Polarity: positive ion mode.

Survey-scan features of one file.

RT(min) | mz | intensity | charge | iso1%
11.12 | 505.228 | 1.7e2 | 1 | 27
11.19 | 291.187 | 8.7e1 | - | -
11.20 | 478.265 | 1.1e3 | - | -
11.20 | 337.261 | 9.8e1 | - | -
11.25 | 542.293 | 1.0e2 | - | -
11.26 | 520.304 | 2.9e3 | 1 | 35
11.26 | 579.249 | 4.1e2 | 1 | 30
11.26 | 452.216 | 8.8e1 | - | -
11.27 | 635.163 | 1.4e2 | - | -
11.27 | 561.237 | 8.2e1 | - | -
11.28 | 633.164 | 1.1e2 | - | -
11.34 | 537.273 | 3.0e2 | 1 | 33
11.34 | 261.216 | 9.8e1 | - | -
11.35 | 353.255 | 3.8e2 | 1 | 28
11.35 | 497.285 | 1.5e2 | 1 | 39
11.37 | 522.253 | 3.7e2 | 1 | 29
11.42 | 527.210 | 2.2e2 | 1 | 30
11.43 | 487.217 | 8.2e2 | 1 | 29
11.43 | 333.230 | 4.8e2 | 1 | 26
11.43 | 469.209 | 4.3e2 | 1 | 28
11.43 | 701.331 | 1.1e2 | - | -
11.43 | 259.198 | 1.0e2 | - | -
11.44 | 505.228 | 1.7e2 | 1 | 36
11.44 | 1009.426 | 1.6e2 | 1 | 50
11.44 | 558.141 | 8.9e1 | - | -
11.46 | 478.258 | 3.2e3 | 1 | 35
11.46 | 982.468 | 5.3e2 | 1 | 51
11.46 | 489.232 | 8.8e1 | - | -
11.46 | 500.252 | 8.6e1 | - | -
11.47 | 335.246 | 2.8e2 | 1 | 24
11.47 | 955.514 | 1.5e2 | 1 | 55
11.47 | 460.257 | 1.4e2 | - | -
11.49 | 1024.514 | 8.6e1 | 1 | 64
11.50 | 997.551 | 1.5e2 | 1 | 58
11.51 | 520.294 | 4.9e3 | - | -
11.51 | 521.306 | 2.4e3 | 1 | 25
11.51 | 1039.585 | 2.7e2 | 1 | 56
11.52 | 542.290 | 2.3e2 | - | -
11.52 | 452.218 | 1.5e2 | 1 | 29
11.53 | 580.249 | 1.3e2 | - | -
